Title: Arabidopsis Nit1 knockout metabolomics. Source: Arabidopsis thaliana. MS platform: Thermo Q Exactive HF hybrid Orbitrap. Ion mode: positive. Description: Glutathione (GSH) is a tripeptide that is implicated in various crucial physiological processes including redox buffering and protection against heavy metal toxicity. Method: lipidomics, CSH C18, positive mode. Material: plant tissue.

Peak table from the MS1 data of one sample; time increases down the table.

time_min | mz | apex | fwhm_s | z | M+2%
6.25 | 915.5258 | 3.5e6 | 5 | 1 | 38
6.25 | 448.8413 | 5.7e5 | 3 | 2 | -
6.25 | 690.5087 | 5.4e5 | 24 | - | -
6.26 | 939.5496 | 2.9e6 | 3 | 1 | 39
6.26 | 746.5711 | 1.7e6 | 3 | 1 | 10
6.26 | 552.4334 | 1.2e6 | 6 | 1 | -
6.26 | 870.6224 | 1.1e6 | 5 | 1 | 20
6.26 | 203.1798 | 8.9e5 | 4 | - | -
6.26 | 748.6156 | 8.7e5 | 2 | - | -
6.26 | 209.0812 | 7.8e5 | 2 | - | -
6.26 | 782.6456 | 6.8e5 | 2 | 1 | -
6.26 | 896.6743 | 6.8e5 | 2 | 1 | -
6.26 | 217.1953 | 6.1e5 | 4 | - | -
6.26 | 903.5639 | 5.8e5 | 2 | 1 | -
6.26 | 714.5081 | 5.2e5 | 16 | 1 | -
6.26 | 543.4935 | 1.3e6 | 4 | 1 | -
6.26 | 800.6613 | 8.4e5 | 4 | 1 | 11
6.26 | 866.5902 | 7.5e5 | 8 | 1 | -
6.26 | 766.6526 | 7.3e5 | 3 | 1 | 28
6.26 | 826.6782 | 7.3e5 | 4 | 1 | -
6.26 | 475.4309 | 6.6e5 | 4 | 1 | -
6.26 | 407.3679 | 5.5e5 | 5 | 1 | -
6.27 | 214.1022 | 1.4e6 | 13 | - | -
6.29 | 733.6704 | 3.9e6 | 5 | 1 | -
6.29 | 760.6991 | 2.8e6 | 4 | 1 | 18
6.29 | 810.6019 | 1.1e6 | 4 | 1 | -
6.29 | 812.6942 | 8.8e5 | 5 | 1 | 24
6.29 | 759.6775 | 5.0e5 | 8 | - | -
6.29 | 907.5351 | 2.1e6 | 3 | 1 | 20
6.30 | 848.2732 | 7.9e5 | 3 | 1 | 60
6.30 | 754.6221 | 5.0e5 | 5 | 1 | -
6.31 | 789.6171 | 2.7e6 | 6 | 1 | 18
6.31 | 552.5151 | 1.1e6 | 3 | 1 | -
6.31 | 638.5735 | 4.9e6 | 4 | 1 | 12
6.31 | 575.5042 | 4.1e6 | 4 | 1 | 10
6.31 | 313.2741 | 2.5e6 | 4 | 1 | -
6.31 | 593.5151 | 1.0e6 | 4 | 1 | -
6.31 | 782.6461 | 8.5e5 | 5 | 1 | -
6.31 | 152.6324 | 7.5e5 | 4 | - | -
6.32 | 214.0743 | 5.2e5 | 13 | - | -
6.33 | 337.2742 | 2.0e6 | 4 | 1 | -
6.33 | 631.4713 | 1.6e6 | 4 | 1 | 12
6.33 | 753.6205 | 8.5e5 | 5 | - | -
6.33 | 271.2426 | 5.4e5 | 8 | - | -
6.33 | 673.4558 | 5.3e5 | 4 | 1 | 38
6.33 | 683.4850 | 5.2e5 | 4 | 1 | -
6.34 | 867.5438 | 1.5e6 | 4 | 1 | 20
6.35 | 931.5960 | 1.0e6 | 4 | 1 | 19
6.37 | 536.6143 | 5.5e5 | 4 | 1 | -
6.38 | 301.1415 | 4.3e6 | 7 | 1 | -
6.39 | 413.2669 | 1.1e6 | 5 | - | -
6.39 | 664.5891 | 9.8e5 | 4 | 1 | 8
6.39 | 478.3901 | 8.6e5 | 13 | - | -
6.40 | 878.6705 | 2.3e6 | 3 | 1 | 15
6.40 | 601.5195 | 7.6e5 | 4 | 1 | -
6.40 | 856.6893 | 1.5e6 | 3 | 1 | 16
6.40 | 816.5501 | 6.5e5 | 3 | 1 | 11
6.40 | 407.3679 | 6.4e5 | 4 | - | -
6.40 | 619.5492 | 6.1e5 | 3 | 1 | -
6.40 | 798.6018 | 5.8e5 | 3 | 1 | -
6.41 | 852.6555 | 3.3e6 | 3 | 1 | 17
6.41 | 794.5690 | 2.6e6 | 3 | 1 | 15
6.41 | 830.6731 | 2.4e6 | 4 | 1 | 15
6.41 | 887.5696 | 7.5e5 | 4 | - | -
6.41 | 866.6651 | 7.2e5 | 4 | 1 | 11
6.41 | 578.5308 | 6.0e5 | 7 | - | -
6.42 | 892.6100 | 7.5e5 | 3 | 1 | -
6.42 | 753.6186 | 5.2e5 | 4 | 1 | -
6.44 | 891.5654 | 2.9e6 | 2 | - | -
6.44 | 748.6615 | 2.8e6 | 3 | 1 | 16
6.44 | 840.6497 | 2.4e6 | 4 | 1 | 18
6.44 | 206.0897 | 1.1e6 | 62 | - | -
6.44 | 339.3053 | 6.2e5 | 3 | 1 | -
6.44 | 896.6223 | 5.6e5 | 3 | 1 | -
6.46 | 141.0006 | 4.2e6 | 32 | - | -
6.47 | 223.3819 | 2.5e6 | 3 | 2 | -
6.47 | 223.6324 | 1.8e6 | 4 | 2 | -
6.47 | 223.3889 | 1.5e6 | 3 | 2 | -
6.47 | 552.5149 | 1.3e6 | 4 | 1 | -
6.47 | 980.6481 | 1.3e6 | 5 | 1 | 60
6.47 | 223.6394 | 1.1e6 | 3 | - | -
6.47 | 994.6655 | 7.2e5 | 3 | 1 | 52
6.47 | 1000.7362 | 6.3e5 | 2 | 1 | -
6.47 | 875.5719 | 5.6e5 | 2 | 1 | -
6.49 | 894.0513 | 6.2e5 | 2 | - | -
6.50 | 410.7786 | 6.0e5 | 10 | - | -
6.50 | 131.1626 | 1.7e6 | 10 | - | -
6.50 | 279.1526 | 5.3e5 | 3 | - | -
6.51 | 568.4285 | 3.6e6 | 4 | - | -
6.51 | 862.6182 | 1.1e6 | 4 | 1 | 21
6.53 | 641.5125 | 2.4e6 | 3 | 1 | 14
6.53 | 880.6307 | 1.1e6 | 5 | 1 | 30
6.54 | 667.5283 | 3.8e6 | 4 | 1 | 10
6.54 | 781.5817 | 1.0e6 | 3 | 1 | 14
6.54 | 854.6655 | 8.4e5 | 4 | 1 | 19
6.54 | 690.6059 | 5.5e5 | 4 | 1 | -
6.55 | 165.1277 | 4.2e6 | 4 | 1 | -
6.55 | 696.5917 | 1.9e6 | 4 | 1 | 14
6.55 | 701.5494 | 6.6e5 | 3 | 1 | -
6.57 | 858.6234 | 9.2e5 | 4 | 1 | 14
